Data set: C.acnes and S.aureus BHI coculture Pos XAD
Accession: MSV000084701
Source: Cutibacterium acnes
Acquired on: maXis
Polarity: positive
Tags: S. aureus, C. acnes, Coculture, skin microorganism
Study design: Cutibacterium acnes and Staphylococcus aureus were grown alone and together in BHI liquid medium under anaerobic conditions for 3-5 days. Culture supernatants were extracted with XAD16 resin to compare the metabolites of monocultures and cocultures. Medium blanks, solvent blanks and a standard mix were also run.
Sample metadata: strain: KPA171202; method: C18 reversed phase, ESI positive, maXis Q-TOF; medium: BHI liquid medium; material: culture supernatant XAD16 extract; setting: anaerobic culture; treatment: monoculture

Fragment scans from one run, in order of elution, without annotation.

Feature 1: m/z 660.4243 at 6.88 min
267.1324 (26) 246.1135 (12) 245.1124 (100)
191.1271 (17) 180.1051 (9) 177.1109 (53)
175.1127 (9) 173.1148 (9) 153.1004 (10)
147.1004 (14) 146.0943 (10) 133.0852 (62)
131.0877 (13) 124.0802 (10)

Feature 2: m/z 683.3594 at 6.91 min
454.2529 (2) 356.1877 (3) 355.1846 (10)
329.1809 (3) 327.1888 (4) 326.2070 (2)
244.1278 (2) 231.1151 (11) 230.1123 (100)
229.1536 (2) 213.0866 (9) 177.1122 (6)
133.0853 (6) 133.0595 (2)

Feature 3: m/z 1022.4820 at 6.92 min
1022.4814 (100) 925.4988 (30) 924.5081 (41)
827.4277 (21) 673.3492 (39) 595.3378 (33)
583.3240 (23) 496.2730 (49) 468.2791 (17)
397.2055 (22) 383.1891 (23) 245.1128 (48)
244.1273 (32) 230.1087 (23)

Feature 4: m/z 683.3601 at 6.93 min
454.2503 (2) 356.1866 (3) 355.1841 (11)
329.1801 (2) 327.1898 (4) 244.1279 (2)
232.1154 (2) 231.1154 (12) 230.1121 (100)
229.1527 (2) 214.1026 (1) 213.0863 (10)
133.0859 (2) 133.0604 (3)

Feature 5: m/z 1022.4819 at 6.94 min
1022.4835 (100) 925.5048 (20) 924.5062 (48)
827.4338 (21) 595.3466 (26) 583.3221 (22)
497.2729 (15) 496.2747 (43) 468.2871 (18)
397.2049 (18) 383.1906 (23) 284.1222 (18)
245.1111 (49) 230.1116 (16)

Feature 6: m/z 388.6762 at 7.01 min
383.1944 (5) 355.2613 (18) 340.1496 (14)
337.2506 (6) 294.1483 (5) 225.1223 (19)
204.1031 (11) 203.1021 (100) 198.1292 (10)
197.1284 (73) 185.0951 (5) 159.1173 (6)
159.0753 (20) 136.0751 (55)

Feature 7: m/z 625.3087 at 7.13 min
623.0336 (34) 622.0286 (100) 540.0068 (7)
397.2084 (5) 312.1554 (3) 284.1246 (5)
281.1502 (4) 263.1398 (3) 229.1537 (14)
228.1338 (13) 201.1223 (4) 191.1272 (4)
177.1116 (9) 133.0859 (9)

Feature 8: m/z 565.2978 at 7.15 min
559.2886 (11) 468.2415 (26) 446.2018 (22)
339.2016 (14) 318.1455 (7) 231.1170 (13)
230.1127 (100) 226.1181 (31) 221.0916 (33)
213.0870 (13) 194.0993 (8) 193.0966 (67)
177.1127 (8) 133.0854 (8)

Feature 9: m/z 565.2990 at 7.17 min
559.2870 (8) 469.2473 (7) 468.2447 (28)
446.2040 (18) 339.2017 (13) 231.1160 (9)
230.1129 (100) 226.1181 (40) 221.0918 (38)
213.0862 (17) 198.1232 (9) 194.0995 (8)
193.0966 (86) 133.0849 (10)

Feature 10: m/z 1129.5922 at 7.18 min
901.4839 (25) 900.4830 (44) 802.4172 (36)
801.4155 (74) 689.3330 (34) 688.3292 (100)
560.2939 (15) 559.2838 (48) 468.2447 (19)
446.2038 (37) 329.1813 (14) 230.1127 (22)
226.1173 (14) 221.0919 (24)

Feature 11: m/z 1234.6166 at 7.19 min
1234.6110 (100) 1023.4810 (11) 1022.4993 (16)
595.3224 (30) 594.3252 (36) 497.2699 (10)
440.2514 (12) 366.2252 (16) 365.2198 (29)
337.2177 (14) 245.1131 (22) 230.1139 (13)
229.1548 (16) 203.1044 (12)

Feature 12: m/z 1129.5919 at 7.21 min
901.4858 (19) 900.4825 (38) 802.4171 (28)
801.4142 (63) 689.3339 (39) 688.3300 (100)
560.2888 (13) 559.2822 (46) 468.2440 (26)
446.2021 (40) 329.1787 (16) 230.1113 (27)
229.1560 (16) 221.0915 (22)

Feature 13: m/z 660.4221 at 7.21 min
657.2919 (23) 247.0831 (26) 245.1168 (15)
244.1292 (19) 235.1539 (18) 229.1530 (42)
203.1024 (79) 191.1257 (31) 187.1125 (17)
177.1112 (86) 173.1160 (19) 147.1006 (33)
136.0749 (16) 133.0848 (100)

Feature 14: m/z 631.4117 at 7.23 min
357.1781 (23) 351.1926 (17) 245.1132 (14)
244.1302 (19) 229.1532 (24) 221.1378 (24)
191.1298 (31) 177.1112 (100) 173.1192 (13)
173.0999 (12) 147.0984 (24) 133.0851 (78)
129.0897 (18) 116.0687 (13)

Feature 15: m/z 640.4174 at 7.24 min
360.1917 (39) 342.1653 (13) 263.1408 (13)
244.1275 (17) 235.1548 (15) 229.1542 (31)
221.1346 (20) 191.1258 (28) 177.1106 (52)
147.1008 (34) 134.0864 (14) 133.0851 (100)
129.0899 (15) 101.0587 (11)

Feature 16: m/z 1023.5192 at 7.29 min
1023.5178 (100) 911.4448 (2) 910.4431 (4)
828.4323 (2) 827.4373 (3) 627.3448 (2)
583.3221 (3) 440.2490 (3) 385.2335 (2)
384.2310 (6) 383.2284 (10) 344.1782 (2)
245.1226 (3) 229.1532 (5)

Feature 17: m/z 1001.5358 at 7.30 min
628.3533 (6) 627.3494 (13) 472.2450 (12)
399.2003 (7) 385.2320 (4) 384.2308 (19)
383.2276 (100) 375.1899 (4) 286.1750 (11)
245.1227 (8) 230.1576 (7) 229.1545 (33)
217.1321 (6) 136.0747 (4)

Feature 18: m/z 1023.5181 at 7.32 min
1023.5190 (100) 910.4382 (4) 827.4326 (4)
628.3505 (3) 583.3237 (3) 440.2492 (3)
384.2281 (7) 383.2287 (11) 360.1936 (5)
263.1381 (3) 245.1168 (10) 230.1531 (3)
229.1518 (9) 191.1287 (3)

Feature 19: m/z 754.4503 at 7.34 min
511.3275 (12) 473.2762 (12) 440.2491 (14)
412.2587 (19) 316.2073 (11) 315.2069 (60)
288.2124 (7) 287.2100 (33) 245.1316 (15)
244.1287 (100) 188.1438 (6) 174.1268 (14)
169.1326 (9) 147.0750 (6)

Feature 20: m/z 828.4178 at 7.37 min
712.3618 (20) 711.3600 (41) 596.2983 (28)
503.2155 (27) 476.2259 (32) 475.2214 (100)
387.1622 (20) 386.1610 (66) 359.1682 (23)
358.1651 (100) 326.2048 (13) 229.1546 (15)
211.1432 (25) 183.1483 (17)

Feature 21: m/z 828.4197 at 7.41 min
712.3653 (22) 711.3599 (42) 596.2939 (29)
503.2159 (30) 476.2271 (38) 475.2217 (86)
386.1598 (73) 364.1435 (22) 359.1661 (29)
358.1645 (100) 247.0872 (23) 229.1546 (29)
211.1429 (26) 183.1502 (23)

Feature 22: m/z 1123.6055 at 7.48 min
781.4326 (16) 780.4304 (35) 653.3730 (33)
652.3704 (79) 584.3252 (18) 583.3226 (43)
540.2867 (31) 539.2861 (100) 511.2894 (30)
472.2397 (32) 455.2622 (12) 392.2169 (51)
344.1807 (64) 295.1634 (44)

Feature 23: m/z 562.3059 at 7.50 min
486.2719 (34) 455.2673 (27) 392.2140 (38)
358.2112 (50) 344.1832 (68) 342.1811 (33)
326.1679 (24) 295.1664 (100) 245.1268 (71)
229.1534 (35) 229.1202 (26) 227.1029 (69)
217.1341 (44) 199.1079 (53)

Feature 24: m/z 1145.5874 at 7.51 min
1145.5935 (100) 827.4265 (2) 781.4418 (3)
653.3672 (5) 652.3784 (3) 584.3305 (3)
583.3250 (7) 540.2853 (3) 539.2823 (3)
344.1796 (8) 245.1133 (7) 244.1260 (3)
230.1142 (3) 229.1530 (5)

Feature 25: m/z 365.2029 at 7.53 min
365.2047 (47) 337.1522 (13) 336.1548 (20)
266.1374 (58) 249.1580 (12) 247.0869 (100)
235.1071 (23) 220.0927 (19) 219.0934 (77)
203.1074 (13) 184.1333 (14) 179.1149 (20)
158.0975 (13) 130.0535 (11)

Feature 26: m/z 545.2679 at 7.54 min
455.1960 (27) 454.1916 (100) 376.1916 (27)
343.1575 (46) 261.1205 (26) 245.1089 (38)
244.0925 (57) 233.1266 (76) 211.1065 (51)
170.0614 (27) 136.0761 (26) 135.0796 (63)
119.0863 (77) 116.0695 (79)

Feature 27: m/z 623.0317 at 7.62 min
623.0304 (97) 558.0164 (32) 541.0107 (12)
540.0059 (100) 477.9917 (43) 475.9945 (24)
455.9876 (14) 415.9736 (17) 413.9754 (17)
393.9688 (22) 351.9609 (10) 331.9539 (11)
289.9401 (10) 133.0840 (8)

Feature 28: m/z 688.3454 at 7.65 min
460.1952 (10) 364.1499 (13) 363.1438 (57)
336.1519 (21) 335.1494 (100) 326.2057 (17)
268.0720 (30) 245.1167 (6) 244.1282 (5)
229.1558 (22) 212.1465 (8) 211.1433 (64)
183.1496 (64) 116.0706 (6)

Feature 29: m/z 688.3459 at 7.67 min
460.1970 (10) 364.1463 (12) 363.1442 (75)
336.1523 (19) 335.1489 (100) 326.2069 (18)
269.0728 (6) 268.0719 (35) 229.1541 (19)
212.1475 (9) 211.1443 (72) 184.1536 (9)
183.1478 (70) 116.0695 (8)

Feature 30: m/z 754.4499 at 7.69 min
511.3278 (11) 440.2504 (16) 413.2621 (5)
412.2577 (17) 316.2089 (10) 315.2060 (57)
287.2098 (28) 245.1324 (10) 244.1283 (100)
229.1521 (8) 188.1432 (6) 174.1276 (10)
169.1330 (7) 147.0779 (6)

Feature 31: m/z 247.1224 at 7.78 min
245.1066 (85) 244.0975 (10) 243.0905 (9)
220.0775 (2) 219.0997 (14) 218.0950 (51)
217.0870 (26) 206.1133 (2) 148.0839 (2)
131.0673 (15) 130.0651 (100) 120.0805 (2)
116.0479 (2) 103.0545 (4)

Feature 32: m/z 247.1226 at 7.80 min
245.1070 (100) 244.0956 (16) 243.0924 (20)
219.0965 (18) 218.0948 (62) 217.0893 (43)
216.0839 (4) 206.1143 (9) 202.1206 (4)
184.1099 (6) 160.1105 (11) 130.0644 (77)
124.0845 (5) 120.0777 (4)

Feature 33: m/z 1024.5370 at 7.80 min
780.4331 (18) 653.3741 (25) 652.3687 (61)
584.3291 (17) 583.3209 (43) 540.2872 (27)
539.2870 (100) 511.2902 (38) 392.2168 (76)
373.1684 (23) 355.1622 (23) 314.1840 (20)
295.1647 (72) 245.1122 (65)

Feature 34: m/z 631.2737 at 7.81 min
328.1661 (7) 283.1422 (5) 276.1161 (6)
259.1092 (7) 258.1068 (17) 241.0809 (12)
231.1139 (4) 230.1004 (13) 229.1521 (4)
229.0960 (100) 185.0807 (5) 184.0754 (21)
183.0951 (8) 130.0639 (4)

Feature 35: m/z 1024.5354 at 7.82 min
653.3760 (22) 652.3723 (58) 584.3312 (23)
583.3241 (50) 540.2899 (33) 539.2873 (100)
511.2899 (30) 455.2643 (20) 392.2176 (77)
373.1711 (22) 355.1619 (20) 314.1868 (20)
295.1636 (83) 245.1126 (58)

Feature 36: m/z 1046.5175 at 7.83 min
1046.5209 (100) 849.4073 (3) 584.3303 (2)
583.3224 (2) 540.2798 (3) 440.2434 (3)
392.2180 (2) 344.1841 (2) 274.0919 (3)
245.1121 (7) 244.1270 (3) 230.1125 (3)
229.1535 (4) 211.1479 (2)

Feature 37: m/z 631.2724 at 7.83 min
485.2034 (6) 283.1425 (6) 259.1062 (4)
258.1078 (23) 255.1480 (6) 241.0815 (15)
231.1033 (5) 230.0997 (17) 229.1535 (6)
229.0958 (100) 188.0701 (5) 184.0759 (20)
183.0909 (10) 130.0504 (5)

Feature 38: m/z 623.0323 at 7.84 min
623.0319 (96) 558.0142 (29) 541.0106 (12)
540.0062 (100) 477.9919 (39) 475.9937 (20)
457.9825 (9) 455.9826 (21) 415.9715 (13)
413.9802 (18) 393.9697 (19) 351.9565 (8)
331.9535 (12) 289.9403 (7)

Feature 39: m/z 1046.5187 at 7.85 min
1046.5198 (100) 917.4847 (1) 849.3984 (2)
653.3738 (2) 583.3206 (2) 540.2858 (1)
539.2814 (2) 428.2202 (1) 344.1795 (3)
274.0952 (1) 245.1099 (3) 229.1539 (1)
211.1431 (1) 204.0860 (1)

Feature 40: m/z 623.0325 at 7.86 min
623.0317 (94) 558.0168 (30) 541.0097 (12)
540.0064 (100) 477.9879 (44) 475.9960 (20)
455.9850 (16) 415.9733 (12) 413.9762 (13)
393.9683 (24) 379.2164 (7) 353.9575 (8)
331.9536 (10) 289.9431 (6)

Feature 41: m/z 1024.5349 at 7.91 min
780.4297 (19) 653.3727 (27) 652.3694 (70)
583.3231 (46) 540.2890 (37) 539.2856 (100)
511.2913 (38) 393.2191 (18) 392.2176 (70)
373.1721 (21) 355.1598 (20) 314.1853 (21)
295.1641 (77) 245.1128 (51)

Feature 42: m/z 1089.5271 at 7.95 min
714.3452 (42) 602.2597 (23) 601.2614 (79)
573.2657 (10) 489.2749 (12) 455.1926 (16)
454.1943 (58) 377.1919 (38) 376.1845 (100)
262.1318 (9) 261.1231 (69) 245.1149 (11)
244.1260 (9) 233.1277 (14)

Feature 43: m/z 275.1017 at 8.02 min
240.0658 (5) 202.0848 (42) 196.0746 (5)
194.0577 (9) 188.0704 (8) 185.1036 (5)
185.0780 (14) 184.0743 (100) 168.0797 (7)
159.0919 (7) 156.0791 (35) 130.0615 (5)
129.0686 (11) 105.0692 (5)

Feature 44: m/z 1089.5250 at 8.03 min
715.3458 (13) 714.3395 (54) 602.2656 (31)
601.2595 (83) 573.2723 (13) 489.2748 (14)
455.1987 (13) 454.1915 (76) 377.1872 (31)
376.1866 (100) 343.1622 (13) 261.1208 (69)
245.1124 (13) 233.1266 (19)

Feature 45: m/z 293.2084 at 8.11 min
291.1945 (7) 251.1873 (6) 250.1881 (11)
249.1839 (100) 247.1073 (7) 233.1534 (17)
202.1005 (5) 201.1036 (23) 168.0656 (5)
158.0938 (6) 158.0586 (18) 151.1097 (20)
130.0664 (18) 95.0486 (6)

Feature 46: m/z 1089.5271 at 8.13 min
715.3654 (18) 714.3463 (49) 602.2717 (29)
601.2593 (60) 456.1843 (12) 455.1980 (33)
454.1923 (62) 377.1900 (23) 376.1861 (100)
262.1267 (14) 261.1216 (75) 244.1260 (18)
233.1263 (27) 229.1546 (20)

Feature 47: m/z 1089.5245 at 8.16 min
715.3437 (19) 714.3453 (47) 602.2613 (20)
601.2598 (91) 573.2659 (18) 455.2004 (15)
454.1942 (72) 377.1861 (16) 376.1851 (100)
374.2092 (11) 344.1782 (14) 262.1242 (10)
261.1243 (74) 233.1314 (22)

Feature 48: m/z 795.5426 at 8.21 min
795.5447 (100) 793.3958 (3) 793.3444 (4)
495.1422 (5) 463.2041 (3) 284.1270 (4)
246.1066 (3) 245.1107 (4) 244.1293 (9)
230.1113 (8) 229.1526 (5) 211.1446 (5)
197.1249 (4) 130.0627 (3)

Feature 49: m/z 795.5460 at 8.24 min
795.5461 (100) 793.5170 (5) 793.3339 (7)
472.1620 (7) 344.1074 (5) 343.1052 (5)
342.1773 (5) 326.2059 (5) 263.1359 (6)
258.0637 (4) 245.1079 (9) 244.1282 (13)
229.1547 (22) 211.1423 (12)

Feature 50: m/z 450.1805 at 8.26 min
322.1248 (17) 321.1216 (100) 303.1138 (9)
285.1034 (4) 276.1207 (9) 275.1166 (35)
258.1115 (4) 257.1071 (29) 246.1117 (23)
245.1065 (62) 232.0975 (10) 158.0591 (4)
131.0681 (8) 130.0644 (68)

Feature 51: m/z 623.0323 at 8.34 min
623.0322 (100) 558.0152 (45) 541.0043 (15)
540.0052 (95) 478.9896 (7) 477.9890 (40)
475.9938 (22) 457.9855 (7) 455.9875 (17)
415.9724 (13) 413.9763 (15) 393.9696 (25)
331.9542 (11) 290.9290 (5)

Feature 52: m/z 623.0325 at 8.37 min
623.0326 (83) 558.0157 (38) 541.0125 (13)
540.0071 (100) 477.9889 (41) 475.9915 (29)
457.9840 (8) 455.9886 (23) 415.9747 (14)
413.9771 (20) 393.9720 (26) 351.9583 (14)
331.9529 (16) 289.9424 (9)

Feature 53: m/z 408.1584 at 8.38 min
377.1458 (8) 376.1436 (13) 301.1226 (12)
300.1238 (31) 299.1172 (42) 293.1190 (5)
271.1167 (5) 270.1051 (8) 269.1089 (25)
257.1061 (26) 215.0839 (6) 171.0637 (12)
170.0594 (100) 120.0444 (8)

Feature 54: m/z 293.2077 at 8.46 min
291.1614 (6) 264.1442 (6) 249.1564 (10)
247.1057 (7) 203.0953 (9) 201.1036 (18)
177.9977 (12) 166.0877 (9) 165.0939 (8)
158.0603 (21) 130.0659 (24) 121.0817 (11)
120.0809 (100) 103.0556 (8)

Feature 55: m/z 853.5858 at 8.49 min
853.5901 (100) 851.5781 (5) 522.2126 (4)
439.2922 (4) 376.1414 (4) 344.1867 (5)
341.1761 (5) 333.2044 (4) 287.1060 (6)
245.1183 (6) 244.1247 (7) 229.1515 (14)
197.1260 (7) 183.1514 (5)

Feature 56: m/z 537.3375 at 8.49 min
537.3397 (100) 534.3671 (6) 490.2804 (4)
471.2435 (3) 306.2168 (4) 282.2807 (6)
259.1056 (4) 227.0823 (4) 216.0896 (4)
194.0782 (5) 181.0989 (6) 170.0574 (5)
166.0833 (3) 120.0816 (5)

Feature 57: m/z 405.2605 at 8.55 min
405.2601 (100) 299.0598 (7) 293.1389 (4)
271.0779 (4) 247.0858 (5) 246.1031 (4)
245.0906 (10) 225.0401 (7) 223.0607 (4)
200.0942 (6) 199.0919 (7) 199.0477 (4)
170.0633 (5) 132.0097 (6)

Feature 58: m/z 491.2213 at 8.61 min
489.4088 (7) 446.3465 (7) 444.3527 (5)
299.2497 (8) 246.1105 (6) 245.1078 (40)
234.1088 (20) 233.1057 (100) 229.1528 (7)
225.2226 (5) 218.0956 (6) 170.0522 (5)
131.0651 (6) 130.0651 (64)

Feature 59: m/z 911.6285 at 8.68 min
911.6268 (100) 909.4331 (3) 378.2686 (2)
326.2068 (2) 322.0992 (3) 312.1295 (2)
286.1706 (2) 245.1166 (3) 244.1271 (3)
230.1108 (2) 229.1521 (4) 211.1373 (2)
175.1291 (2) 117.0920 (4)

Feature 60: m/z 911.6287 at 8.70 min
911.6291 (100) 909.6084 (3) 909.3889 (2)
908.4076 (3) 908.3698 (3) 465.2070 (2)
441.2545 (2) 429.2143 (2) 356.1598 (3)
336.1373 (2) 245.1195 (3) 244.1269 (3)
230.1131 (3) 229.1543 (2)
